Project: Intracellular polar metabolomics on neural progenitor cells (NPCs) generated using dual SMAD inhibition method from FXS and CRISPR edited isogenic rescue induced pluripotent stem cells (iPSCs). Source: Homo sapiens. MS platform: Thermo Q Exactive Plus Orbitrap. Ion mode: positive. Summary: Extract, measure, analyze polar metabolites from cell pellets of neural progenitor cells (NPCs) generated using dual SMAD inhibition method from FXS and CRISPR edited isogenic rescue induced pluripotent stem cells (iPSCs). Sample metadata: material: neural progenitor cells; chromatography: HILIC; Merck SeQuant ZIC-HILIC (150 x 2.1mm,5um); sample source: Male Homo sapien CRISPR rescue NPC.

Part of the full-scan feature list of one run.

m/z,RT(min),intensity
652.411,2.18,2.5e6
377.232,2.18,1.6e6
608.385,2.18,1.5e6
496.339,2.18,1.2e6
521.985,2.18,8.4e5
685.906,2.18,7.7e5
468.959,2.18,7.7e5
507.310,2.18,7.2e5
86.941,2.18,6.1e5
84.551,2.18,5.9e5
492.634,2.18,5.5e5
478.293,2.18,4.8e5
392.748,2.18,4.8e5
738.447,2.21,2.2e7
804.486,2.21,8.4e6
527.660,2.21,7.4e6
557.011,2.21,6.7e6
826.499,2.21,5.7e6
648.379,2.21,3.6e6
601.037,2.21,3.2e6
498.309,2.21,3.0e6
82.049,2.21,1.1e6
82.105,2.21,8.1e5
456.771,2.21,5.6e5
672.408,2.23,3.1e7
694.421,2.23,3.1e7
650.395,2.23,3.0e7
716.434,2.23,2.7e7
615.712,2.23,2.2e6
74.712,2.23,1.7e6
72.266,2.23,1.5e6
77.158,2.23,1.5e6
483.634,2.23,1.5e6
79.603,2.23,1.3e6
871.528,2.23,1.3e6
253.164,2.23,9.1e5
79.659,2.23,9.1e5
663.894,2.23,8.9e5
564.359,2.23,8.5e5
915.052,2.23,6.7e5
520.333,2.23,6.1e5
270.190,2.23,6.1e5
628.382,2.26,2.8e7
606.369,2.26,2.3e7
584.356,2.26,1.7e7
562.343,2.26,1.2e7
540.330,2.26,8.0e6
604.353,2.26,2.1e6
558.014,2.26,1.1e6
641.882,2.26,1.1e6
74.767,2.26,1.1e6
77.213,2.26,1.1e6
72.321,2.26,1.0e6
560.327,2.26,9.9e5
602.040,2.26,6.5e5
660.073,2.26,5.3e5
492.969,2.26,5.1e5
551.335,2.26,5.0e5
686.406,2.26,4.9e5
476.306,2.26,4.9e5
813.683,2.26,4.9e5
209.138,2.28,1.2e7
518.317,2.28,4.1e6
226.165,2.28,1.8e6
575.842,2.28,1.1e6
597.856,2.28,8.7e5
619.868,2.28,8.3e5
553.828,2.28,8.2e5
226.180,2.28,6.9e5
496.303,2.30,2.2e6
165.031,2.30,6.0e5
757.360,2.30,5.9e5
531.816,2.30,5.8e5
768.803,2.30,5.4e5
708.421,2.30,5.4e5
713.335,2.30,5.1e5
474.290,2.33,1.0e6
165.112,2.35,5.1e6
182.139,2.35,5.9e5
768.469,2.38,5.2e5
739.118,2.38,4.9e5
302.196,2.42,9.0e5
192.159,2.42,6.7e5
239.139,2.45,4.9e5
195.123,2.49,1.1e6
372.222,2.49,4.9e5
104.107,2.52,4.4e6
104.071,2.52,1.7e6
159.113,2.52,5.2e5
114.092,2.54,1.2e7
122.081,2.57,9.4e6
432.280,2.57,6.4e5
247.166,2.57,5.4e5
388.253,2.59,7.6e5
86.097,2.68,2.2e6
151.096,2.80,6.6e5
239.149,2.90,1.1e6
344.227,2.90,8.3e5
300.201,2.90,5.8e5
206.139,2.92,7.8e5
365.157,2.92,6.5e5
321.131,2.92,6.2e5
409.183,2.92,5.6e5
283.175,3.07,7.3e5
202.180,3.09,9.9e5
127.123,3.14,3.2e6
168.069,3.14,2.3e6
277.104,3.14,6.0e5
123.055,3.19,6.7e6
91.055,3.21,6.7e5
167.093,3.26,4.9e5
144.982,3.31,8.6e5
72.081,3.31,8.5e5
123.085,3.31,4.9e5
105.102,3.33,3.2e6
178.123,3.38,4.4e7
104.107,3.38,6.8e6
113.108,3.38,1.6e6
72.081,3.40,8.8e5
246.170,3.45,1.8e6
131.118,3.48,1.3e6
144.982,3.57,8.0e5
88.076,3.60,4.9e6
127.123,3.64,3.0e6
113.108,3.64,1.7e6
121.040,3.67,5.7e5
105.103,3.69,3.2e6
152.071,3.72,3.0e6
206.025,3.72,1.0e6
157.170,3.72,5.8e5
170.081,3.74,1.8e7
127.123,3.74,3.5e6
134.060,3.74,5.7e5
86.097,3.76,1.3e6
271.074,3.76,1.3e6
150.055,3.84,6.4e5
168.065,3.84,5.4e5
104.107,3.86,5.8e6
136.062,3.93,8.4e6
150.112,3.93,1.4e6
166.097,3.93,6.5e5
232.154,3.96,1.5e7
95.061,3.96,8.3e5
88.076,4.07,5.0e6
124.087,4.10,3.8e6
105.102,4.19,3.5e6
86.097,4.22,1.2e6
131.118,4.22,1.2e6
90.092,4.22,1.1e6
134.027,4.27,1.3e6
115.087,4.27,9.4e5
126.055,4.29,2.0e6
138.102,4.29,1.0e6
127.087,4.29,7.0e5
88.022,4.29,5.8e5
98.072,4.29,5.6e5
90.055,4.43,6.2e5
220.118,4.46,5.0e7
242.099,4.46,5.7e6
136.062,4.48,1.2e7
202.107,4.48,3.1e6
184.097,4.48,9.5e5
73.077,4.58,6.8e5
88.076,4.62,5.6e6
124.087,4.62,4.1e6
123.055,4.62,3.8e6
144.982,4.62,3.3e6
125.071,4.62,3.1e6
104.071,4.62,1.6e6
146.980,4.62,1.4e6
276.195,4.62,1.0e6
247.166,4.62,6.0e5
114.066,4.65,2.2e6
104.118,4.65,7.0e5
127.123,4.67,3.1e6
198.079,4.67,5.2e5
120.081,4.70,2.0e6
218.138,4.74,1.8e6
90.092,4.74,1.1e6
104.118,4.74,9.1e5
88.076,4.79,5.9e6
166.086,4.82,7.9e6
120.081,4.82,7.6e6
105.102,4.82,4.2e6
180.138,4.84,5.6e5
127.123,4.86,2.6e6
234.077,4.86,1.1e6
103.055,4.86,5.4e5
127.087,4.91,7.6e5
88.076,4.96,7.6e6
74.097,4.96,4.9e6
127.123,4.96,2.6e6
113.108,4.98,3.4e6
104.118,5.01,1.1e6
250.093,5.01,5.3e5
88.076,5.06,6.3e6
137.046,5.06,6.6e5
127.087,5.10,7.9e5
72.081,5.13,1.7e6
144.982,5.15,8.5e5
112.051,5.15,5.2e5
200.176,5.18,5.5e5
105.103,5.20,5.1e6
171.113,5.20,3.1e6
131.118,5.20,1.4e6
104.119,5.25,1.3e6
141.102,5.27,8.5e5
72.081,5.30,1.5e6
104.071,5.30,1.5e6
132.102,5.32,7.2e6
105.103,5.32,4.9e6
86.097,5.32,3.7e6
87.092,5.34,8.2e5
112.087,5.34,7.0e5
138.103,5.37,1.6e6
141.102,5.37,9.9e5
131.118,5.39,1.4e6
115.123,5.39,5.2e5
95.061,5.42,1.1e6
88.076,5.44,4.3e6
74.097,5.46,6.4e6
124.087,5.46,4.0e6
113.108,5.46,3.4e6
250.051,5.46,2.6e6
125.071,5.46,2.3e6
194.085,5.46,6.5e5
360.179,5.49,3.9e6
198.087,5.49,2.6e6
738.288,5.51,1.4e6
174.149,5.53,2.4e6
450.193,5.53,1.9e6
975.383,5.53,1.4e6
239.068,5.53,6.2e5
204.123,5.56,1.5e7
278.065,5.56,1.2e6
239.143,5.56,6.5e5
499.186,5.58,5.4e6
284.163,5.58,5.1e6
515.160,5.58,4.0e6
953.401,5.58,6.2e5
239.106,5.60,4.4e8
477.204,5.60,6.8e7
86.097,5.60,3.9e6
715.303,5.60,2.7e6
240.104,5.60,2.4e6
753.254,5.60,7.0e5
370.200,5.60,6.3e5
133.105,5.60,5.4e5
501.181,5.60,5.0e5
262.091,5.63,7.6e5
239.072,5.65,5.1e5
737.285,5.68,4.5e6
86.097,5.68,4.1e6
344.204,5.68,8.2e5
125.071,5.70,2.0e6
500.190,5.70,1.1e6
118.086,5.72,3.7e7
277.062,5.72,1.5e7
261.088,5.72,7.6e6
130.159,5.72,5.3e6
150.058,5.72,3.1e6
342.217,5.72,1.6e6
279.059,5.72,1.3e6
297.159,5.72,6.6e5
343.201,5.75,5.2e6
133.032,5.75,1.3e6
327.206,5.75,1.2e6
72.081,5.79,1.2e6
130.159,5.82,7.8e6
147.113,5.82,1.9e6
188.071,5.82,8.4e5
205.097,5.82,4.8e5
156.042,5.84,1.3e6
250.051,5.87,2.5e6
127.087,5.87,1.2e6
88.076,5.89,7.2e6
74.097,5.89,6.7e6
131.118,5.89,2.3e6
125.071,5.91,2.3e6
201.087,5.91,1.3e6
104.071,5.94,1.5e6
139.050,5.96,6.9e5
126.103,6.03,1.0e6
144.982,6.22,9.1e5
104.107,6.25,3.7e6
126.103,6.25,1.1e6
115.123,6.25,9.2e5
145.133,6.27,5.8e5
125.071,6.30,2.2e6
104.071,6.32,1.6e6
88.076,6.37,7.9e6
74.097,6.37,6.8e6
189.123,6.39,1.8e6
111.092,6.39,1.1e6
127.050,6.39,1.0e6
186.124,6.39,4.9e5
105.103,6.42,7.1e6
126.055,6.42,1.9e6
119.090,6.42,1.7e6
129.102,6.42,1.6e6
115.087,6.42,1.5e6
194.117,6.42,1.5e6
126.103,6.42,1.1e6
154.134,6.42,5.9e5
127.087,6.44,1.1e6
72.081,6.46,4.2e6
104.071,6.51,1.4e6
88.076,6.56,8.2e6
113.108,6.56,3.8e6
126.103,6.56,1.3e6
104.119,6.58,2.4e6
70.066,6.63,8.6e6
116.066,6.66,8.8e5
234.077,6.68,2.0e6
127.087,6.70,1.2e6
116.071,6.73,1.5e8
70.066,6.73,9.6e6
115.087,6.73,1.1e6
117.068,6.73,6.4e5
157.097,6.73,5.4e5
112.087,6.73,5.1e5
104.119,6.75,2.4e6
90.092,6.75,1.6e6
126.103,6.75,1.2e6
118.123,6.75,1.0e6
180.102,6.75,5.8e5
87.092,6.77,1.5e6
182.081,6.80,3.2e6
224.128,6.80,2.1e6
127.087,6.80,1.2e6
136.076,6.80,1.2e6
123.044,6.80,5.0e5
138.103,6.82,4.5e6
125.071,6.82,1.8e6
126.103,6.82,1.2e6
165.055,6.82,9.1e5
105.103,6.85,7.4e6
100.112,6.85,6.2e5
118.123,6.87,1.7e6
123.040,6.89,7.0e5
240.095,6.92,1.7e6
122.081,6.94,9.7e6
119.090,6.94,1.3e6
87.044,6.97,6.8e6
218.113,6.97,3.6e6
74.097,6.99,6.5e6
104.071,6.99,1.6e6
131.118,6.99,1.5e6
102.128,6.99,6.1e5
104.107,7.04,3.9e6
139.123,7.04,1.1e6
146.122,7.04,7.2e5
90.092,7.06,1.1e6
146.117,7.08,1.4e8
87.044,7.08,1.4e7
147.121,7.08,1.1e7
88.076,7.08,8.9e6
105.102,7.08,8.3e6
139.018,7.08,5.4e5
162.112,7.11,4.4e7
104.118,7.13,2.4e6
127.087,7.13,1.1e6
88.076,7.16,8.8e6
104.107,7.18,4.3e6
88.112,7.25,1.4e6
198.089,7.25,6.7e5
147.022,7.27,6.4e5
303.137,7.27,6.3e5
74.097,7.32,6.0e6
125.071,7.32,1.7e6
100.112,7.32,5.8e5
113.107,7.35,3.3e6
136.062,7.37,9.5e6
212.095,7.42,3.7e7
74.097,7.42,6.2e6
239.106,7.44,8.5e5
168.077,7.44,7.3e5
219.097,7.56,5.9e5
713.066,7.61,1.1e6
711.069,7.61,1.0e6
340.047,7.61,8.8e5
446.053,7.61,8.7e5
444.056,7.61,7.3e5
336.053,7.61,6.6e5
177.043,7.61,5.5e5
717.060,7.61,5.4e5
179.040,7.61,5.4e5
709.072,7.61,5.3e5
285.046,7.61,5.1e5
338.050,7.63,1.1e6
499.056,7.63,7.3e5
497.059,7.63,6.1e5
501.053,7.63,5.7e5
448.050,7.63,5.4e5
125.071,7.66,9.9e5
137.046,7.68,4.9e5
120.066,7.73,6.6e6
205.068,7.73,5.8e5
105.102,7.75,6.0e6
111.092,7.78,1.6e6
